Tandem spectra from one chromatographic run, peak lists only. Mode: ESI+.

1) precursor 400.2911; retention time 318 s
144.0567 129;
362.2425 55;
364.3134 999;
365.3156 210;
366.3170 37;
398.2205 59;
400.2859 95

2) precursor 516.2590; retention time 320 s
362.2985 37;
398.2760 714;
399.2801 185;
400.2743 200;
401.2769 26;
434.2535 999;
435.2570 247;
436.2519 634;
437.2549 115;
438.2492 47;
480.2804 111;
481.2868 22;
482.2801 27;
516.2588 78

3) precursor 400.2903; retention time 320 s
105.0397 32;
107.0581 23;
121.0383 43;
137.0727 25;
143.0699 48;
144.0576 295;
145.0647 37;
161.1119 26;
362.2404 26;
363.2450 25;
364.3125 999;
365.3166 248;
366.3150 29

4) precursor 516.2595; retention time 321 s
362.2974 92;
363.3013 28;
398.2756 999;
399.2787 219;
400.2750 277;
401.2751 49;
434.2538 910;
435.2577 244;
436.2515 590;
437.2539 109;
438.2471 48;
444.3051 23;
480.2809 132;
481.2849 36;
482.2800 49;
516.2581 70

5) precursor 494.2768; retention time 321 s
102.0633 97;
105.0422 24;
130.0619 29;
144.0784 49;
162.0913 282;
163.0926 23;
167.0343 23;
223.0470 45;
225.0262 41;
237.0637 115;
299.0481 39;
359.0220 75;
360.0200 36;
362.2970 79;
384.2570 25;
390.2980 24;
398.2761 999;
399.2794 232;
400.2737 300;
401.2754 40;
420.2401 25;
426.2725 358;
427.2759 83;
428.2679 112;
434.2534 875;
435.2574 228;
436.2510 539;
437.2545 95;
438.2458 38;
458.3030 55;
459.3010 23;
462.2501 342;
463.2530 95;
464.2480 231;
491.4021 32;
494.2771 66

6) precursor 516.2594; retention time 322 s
362.2975 94;
398.2758 999;
399.2795 231;
400.2743 281;
401.2782 50;
434.2540 719;
435.2572 190;
436.2517 444;
437.2559 72;
438.2505 34;
444.3040 31;
480.2814 162;
481.2853 39;
482.2809 56;
516.2586 69

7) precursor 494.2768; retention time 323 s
102.0629 88;
144.0775 55;
162.0902 177;
237.0652 30;
362.2984 72;
384.2589 21;
390.2931 34;
398.2756 999;
399.2794 255;
400.2744 299;
401.2752 37;
420.2368 25;
426.2715 373;
427.2757 86;
428.2701 108;
429.2737 27;
434.2530 592;
435.2570 172;
436.2526 310;
437.2562 43;
438.2528 26;
458.3015 52;
462.2503 249;
463.2535 62;
464.2468 150;
465.2499 26;
491.3815 33;
494.2796 41

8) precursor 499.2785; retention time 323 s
102.0616 136;
105.0399 41;
144.0749 60;
162.0903 240;
172.8649 54;
261.1805 37;
262.0805 75;
362.3005 150;
363.2976 39;
364.3109 64;
374.2231 88;
398.2770 517;
399.1843 95;
399.2794 291;
400.1943 49;
400.2734 999;
401.2749 301;
402.2855 50;
426.2720 220;
427.2789 108;
428.1474 70;
428.2704 436;
429.2733 116;
430.1487 69;
436.2517 850;
437.2549 321;
438.2480 180;
464.1286 138;
464.2489 314;
465.2482 161;
466.1289 119;
466.2426 109;
467.2490 131;
497.2701 59;
497.4381 64;
499.2751 37

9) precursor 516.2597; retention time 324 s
362.2971 153;
363.3020 28;
398.2755 999;
399.2791 242;
400.2739 292;
401.2780 38;
434.2536 246;
435.2575 64;
436.2497 162;
437.2535 36;
444.3043 27;
480.2804 136;
481.2851 38;
482.2791 54

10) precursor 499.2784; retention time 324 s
102.0629 111;
105.0414 89;
144.0774 62;
159.0968 68;
162.0903 171;
172.8612 237;
261.1836 62;
331.1201 77;
347.1524 81;
362.2979 102;
364.3087 61;
374.2222 92;
390.2945 65;
398.2750 782;
399.1864 256;
399.2785 362;
400.2741 999;
401.2766 438;
426.2735 218;
427.2755 62;
428.1513 194;
428.2702 295;
429.2736 150;
430.1484 77;
436.2480 167;
437.2583 76;
438.2519 113;
460.2942 62;
464.1287 176;
464.2437 141;
465.2484 83;
466.1298 135;
467.2497 177;
481.2599 64;
497.2626 62;
499.2803 76

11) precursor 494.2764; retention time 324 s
102.0625 61;
144.0784 58;
162.0906 119;
362.3002 69;
363.2972 20;
378.2932 27;
384.2593 25;
390.2952 22;
398.2762 999;
399.2790 243;
400.2740 276;
401.2769 48;
426.2727 342;
427.2755 83;
428.2689 106;
429.2733 28;
434.2523 69;
435.2564 23;
436.2520 60;
449.3318 82;
450.3350 52;
458.2987 96;
460.2930 22;
462.2462 52;
464.2430 28;
491.3773 138;
492.3846 70

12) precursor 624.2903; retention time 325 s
393.9637 29;
413.9710 20;
455.9839 24;
475.9901 29;
477.9859 48;
540.0042 128;
545.2534 42;
558.0156 40;
605.2753 26;
622.0288 999

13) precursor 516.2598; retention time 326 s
362.2978 174;
363.3009 33;
398.2758 999;
399.2792 253;
400.2735 262;
401.2777 39;
444.3017 37;
480.2819 184;
481.2847 51;
482.2794 47

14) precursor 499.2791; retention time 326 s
102.0624 86;
105.0407 53;
121.0383 53;
143.0671 49;
144.0759 76;
162.0919 198;
163.0954 69;
172.8630 98;
231.1179 51;
262.0826 54;
331.1207 151;
344.1641 47;
362.2985 144;
363.3004 86;
364.3140 85;
374.2173 115;
386.2638 56;
390.2926 85;
398.2754 688;
399.1874 233;
399.2786 304;
400.1862 74;
400.2729 999;
401.2738 398;
402.2794 54;
413.2026 55;
426.2736 299;
427.2777 98;
428.2700 493;
429.2712 174;
436.2520 60;
481.2645 102;
482.2692 68;
496.4016 57;
497.2668 84;
499.2746 86

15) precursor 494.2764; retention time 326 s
102.0624 60;
105.0417 22;
121.0751 24;
143.0711 21;
144.0783 29;
162.0903 93;
254.1962 22;
362.2981 118;
363.2999 34;
364.3115 25;
381.3031 32;
390.2920 39;
398.2754 999;
399.2778 244;
400.2735 254;
401.2733 37;
426.2709 384;
427.2759 131;
428.2715 138;
434.2554 23;
449.3322 74;
450.3366 36;
458.2963 61;
491.3790 100;
492.3860 37

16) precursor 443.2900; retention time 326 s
81.0370 98;
93.0400 158;
95.0554 180;
105.0421 267;
107.0573 127;
109.0720 157;
119.0584 346;
121.0748 227;
133.0730 94;
135.0919 317;
145.0771 108;
147.0944 251;
149.1067 94;
161.1108 338;
163.1025 170;
171.0621 247;
171.0970 99;
175.1254 162;
185.0761 103;
187.0563 780;
188.0588 146;
189.1452 106;
197.0788 103;
199.0573 129;
203.1608 263;
211.0957 103;
213.0728 133;
221.0797 94;
224.0663 115;
227.0916 269;
239.0906 182;
265.1067 102;
279.1196 115;
293.1385 106;
364.3119 131;
441.3506 999

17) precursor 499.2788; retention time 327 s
93.0387 82;
102.0630 82;
105.0401 110;
130.0593 69;
143.0688 91;
144.0787 87;
149.1075 81;
162.0905 209;
172.8621 145;
212.1240 120;
223.0988 87;
262.0846 88;
331.1223 75;
362.2961 206;
363.3008 88;
364.3098 180;
374.2186 158;
378.3269 75;
390.2888 102;
398.2751 624;
399.1851 324;
399.2795 193;
400.1899 86;
400.2750 999;
401.2782 354;
402.2810 94;
426.2733 254;
427.2782 89;
428.2703 296;
429.2727 131;
459.3132 71;
481.2649 100;
496.3886 99;
497.2631 102;
497.3996 84;
499.2815 122

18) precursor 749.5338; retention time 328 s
193.0992 320;
217.1038 217;
229.1042 310;
245.1369 789;
259.1497 190;
261.1307 262;
285.1696 234;
313.2033 999;
329.2029 268;
343.2153 180;
381.2677 412;
397.2671 260;
400.2805 150;
411.2864 190;
449.3287 295;
450.3387 172;
463.3158 343;
465.3337 316;
481.3241 546;
482.3224 175;
495.3402 211;
531.3761 185;
549.3976 360;
550.3979 156;
627.6135 188;
699.4960 223;
700.4998 166;
717.5059 227;
718.5114 224;
746.5164 187;
746.5847 224;
746.6840 268;
747.4875 394;
747.5385 392;
747.6901 188;
749.5281 909

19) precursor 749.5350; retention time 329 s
123.0134 199;
135.0953 191;
165.1035 191;
176.0959 222;
191.0851 375;
193.1036 193;
229.1064 496;
245.1367 745;
259.1571 299;
297.1718 724;
313.1669 230;
313.2029 889;
314.2014 226;
327.2189 277;
329.1982 334;
381.2709 999;
397.2674 306;
411.2834 352;
449.3343 608;
465.3263 317;
481.3253 738;
482.3348 328;
495.3418 206;
531.3714 350;
549.3901 257;
617.4481 250;
699.4954 315;
715.5254 224;
717.5091 379;
746.5609 208;
746.6042 235;
746.6960 447;
747.4711 257;
747.5457 348;
747.6923 233;
749.5300 818

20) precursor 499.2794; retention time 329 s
105.0414 120;
107.0558 116;
109.0711 158;
121.0365 113;
123.0149 105;
143.0690 135;
156.0797 145;
172.8610 270;
199.0673 146;
200.1244 139;
203.9943 121;
331.1199 242;
332.1260 125;
362.2968 163;
364.3106 999;
365.3164 372;
374.2262 354;
375.2294 113;
378.3332 680;
379.3309 260;
398.2766 489;
399.2799 287;
400.2770 938;
401.2788 294;
402.2864 284;
413.2219 119;
426.2704 194;
428.2695 438;
429.2682 164;
459.3198 301;
460.3346 384;
465.3328 116;
496.3960 297;
496.4469 154;
497.3980 146;
499.2733 160

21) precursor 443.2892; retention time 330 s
81.0363 57;
95.0569 162;
105.0412 131;
107.0545 48;
109.0713 59;
119.0589 109;
120.0563 103;
121.0742 77;
123.0910 112;
133.0747 59;
135.0932 127;
147.0932 117;
149.1115 62;
159.0943 60;
161.1135 113;
163.1002 109;
173.1103 55;
175.1297 99;
177.1443 68;
181.0819 44;
187.0546 204;
187.1319 46;
189.1450 119;
191.1595 50;
193.0833 45;
197.0772 60;
199.0582 70;
201.1432 72;
203.1617 50;
211.0977 89;
225.0754 50;
225.1205 59;
227.0916 64;
287.2229 79;
364.3146 288;
441.3638 999

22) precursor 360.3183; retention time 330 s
79.0213 27;
103.0259 34;
105.0412 999;
106.0447 98;
122.0702 164;
256.2500 75;
360.3172 319

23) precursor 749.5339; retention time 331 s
177.0658 173;
217.1052 163;
229.1038 282;
245.1363 621;
259.1522 182;
261.1321 305;
285.1743 194;
297.1689 273;
313.2032 999;
327.1833 223;
328.1903 193;
329.1976 325;
381.2685 500;
382.2711 199;
397.2670 276;
411.2834 283;
427.2792 193;
449.3324 303;
463.3125 267;
465.3273 159;
481.3232 563;
482.3247 237;
549.3922 396;
617.4498 252;
618.4595 185;
627.6091 260;
699.5004 282;
700.5063 168;
715.5307 186;
746.5816 223;
746.6868 384;
747.5061 204;
747.6086 184;
747.6693 228;
747.7158 187;
749.5377 451

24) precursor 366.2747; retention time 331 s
81.0354 34;
105.0399 23;
111.9947 34;
113.0034 24;
116.0439 29;
123.0913 28;
138.0127 34;
150.0013 26;
152.0303 67;
153.0375 204;
154.0349 30;
166.0487 49;
167.0529 24;
193.0689 33;
306.2167 106;
348.2628 999;
349.2675 256;
350.2613 85;
366.2733 189

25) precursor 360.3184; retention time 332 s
103.0255 34;
105.0414 999;
106.0452 93;
122.0703 173;
256.2495 58;
360.3179 271

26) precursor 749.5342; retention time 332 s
147.0525 178;
147.0928 175;
177.0686 375;
191.0843 226;
193.0995 162;
229.1044 419;
245.1353 574;
259.1532 280;
261.1310 273;
297.1717 263;
313.2023 999;
327.1850 233;
329.1986 318;
343.2139 258;
361.1892 165;
381.2655 519;
395.2466 162;
397.2628 242;
413.2574 245;
449.3355 230;
481.3239 219;
531.3813 223;
549.3870 602;
564.4131 175;
617.4524 215;
618.4642 174;
627.6061 165;
699.4946 201;
715.5199 205;
717.5057 258;
746.5942 207;
746.6834 300;
747.4958 264;
747.5950 218;
747.6914 165;
749.5310 799

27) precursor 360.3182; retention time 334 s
103.0253 37;
105.0413 999;
106.0447 88;
122.0703 164;
256.2498 40;
360.3181 238

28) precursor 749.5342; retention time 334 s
175.0907 258;
177.0673 351;
191.0843 191;
229.1035 453;
245.1366 731;
257.1358 208;
261.1648 200;
285.1713 192;
311.1869 208;
313.2035 999;
315.1825 183;
327.2194 265;
329.1627 253;
329.1996 471;
343.2169 208;
353.2380 192;
361.1873 268;
381.2678 397;
382.2977 218;
395.2477 287;
397.2635 333;
411.2849 279;
465.3281 341;
481.3209 304;
531.3843 366;
549.3877 387;
565.3956 197;
617.4553 587;
699.5025 227;
717.5133 268;
746.5818 231;
746.6844 232;
747.5136 394;
747.5489 432;
747.6790 283;
749.5380 716

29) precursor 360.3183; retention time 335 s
95.0558 21;
103.0257 32;
105.0413 999;
106.0447 97;
122.0704 171;
256.2486 48;
360.3180 280

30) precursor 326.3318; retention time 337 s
88.0445 27;
102.0623 25;
116.0787 15;
172.1490 13;
186.1642 12;
256.2495 543;
257.2545 71;
326.3318 999

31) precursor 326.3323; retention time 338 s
88.0445 24;
102.0626 36;
116.0802 20;
144.1146 11;
158.1314 18;
256.2495 542;
257.2530 99;
326.3320 999

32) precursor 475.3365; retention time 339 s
105.0419 77;
107.0599 20;
121.0413 23;
136.0358 20;
165.0317 25;
194.0988 62;
237.0948 20;
251.0820 34;
378.3268 86;
406.3283 27;
407.3221 23;
433.2921 77;
434.2909 43;
438.2708 26;
473.3079 30;
473.3761 39;
475.3356 999

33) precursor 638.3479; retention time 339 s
121.0750 29;
122.0738 27;
283.2556 43;
329.2304 26;
364.3151 39;
461.2377 30;
462.2324 32;
473.2266 31;
475.2508 34;
476.2518 26;
517.2197 26;
517.2549 55;
545.2518 66;
559.2751 167;
560.2785 92;
561.2689 34;
577.2814 23;
587.2672 61;
589.2647 24;
600.4136 43;
601.4266 23;
602.4303 27;
605.2789 55;
610.3537 76;
611.3583 38;
619.2935 100;
620.2963 82;
621.3049 29;
635.1496 569;
635.4478 29;
635.5096 32;
635.5494 31;
636.1489 361;
636.3322 41;
636.5055 91;
638.3466 999

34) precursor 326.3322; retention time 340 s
88.0444 27;
102.0626 31;
116.0798 15;
144.1152 12;
158.1318 17;
172.1492 14;
256.2495 516;
257.2531 87;
326.3318 999

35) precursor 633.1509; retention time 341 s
73.0140 16;
149.0205 12;
223.0473 69;
224.0483 23;
225.0385 42;
226.0286 17;
227.0246 20;
266.9894 14;
267.9874 12;
281.0392 14;
283.0370 19;
284.9984 45;
285.9965 29;
286.9979 40;
299.0513 52;
300.0534 19;
301.0489 59;
302.0527 11;
343.0092 18;
355.0620 94;
356.0621 72;
357.0593 165;
358.0581 37;
359.0204 12;
359.0563 18;
360.0185 13;
361.0179 44;
371.0936 23;
372.0956 15;
373.0907 33;
374.0885 10;
431.0787 14;
630.4355 10;
630.4911 14;
631.4545 11;
633.1500 999

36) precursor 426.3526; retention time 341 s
102.0625 44;
144.0781 37;
162.0905 88;
352.3131 34;
366.3289 999;
367.3315 295;
368.3340 37;
374.2790 23;
394.3250 404;
395.3282 114;
396.3319 22;
426.3542 37

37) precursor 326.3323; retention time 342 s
88.0450 27;
102.0615 22;
116.0797 12;
158.1323 19;
172.1486 14;
256.2497 506;
257.2529 100;
326.3318 999

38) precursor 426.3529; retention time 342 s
102.0629 42;
144.0778 38;
162.0911 79;
352.3135 33;
366.3287 999;
367.3324 294;
368.3349 37;
394.3249 360;
395.3282 97;
426.3534 30

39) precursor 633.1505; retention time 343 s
73.0137 13;
91.0262 12;
149.0215 11;
167.0344 10;
223.0473 72;
224.0494 34;
225.0392 43;
226.0298 12;
227.0248 16;
266.9877 15;
268.9847 9;
281.0385 14;
283.0344 13;
284.9980 51;
285.9979 27;
286.9976 41;
297.0705 10;
299.0503 60;
300.0540 39;
301.0482 62;
302.0482 11;
343.0065 12;
355.0620 91;
356.0617 83;
357.0601 149;
358.0608 45;
359.0199 21;
359.0574 22;
360.0249 23;
361.0172 31;
371.0897 16;
372.0956 14;
373.0913 34;
374.0917 12;
431.0848 18;
633.1496 999

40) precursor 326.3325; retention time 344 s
88.0447 29;
102.0623 26;
116.0800 14;
144.1149 11;
158.1317 21;
172.1483 12;
256.2499 504;
257.2530 81;
326.3318 999

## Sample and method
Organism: Moorena bouillonii
Instrument: impact HD
Run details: setting: Saipan; shrimp association: shrimp; extract: dichloromethane-methanol (2:1); latitude and longitude as deposited: 15.16 N, 145.76 E; material: cyanobacterial biomass
Dataset: Moorena bouillonii extracts
Tags: Cyanobacterium, Moorena bouillonii
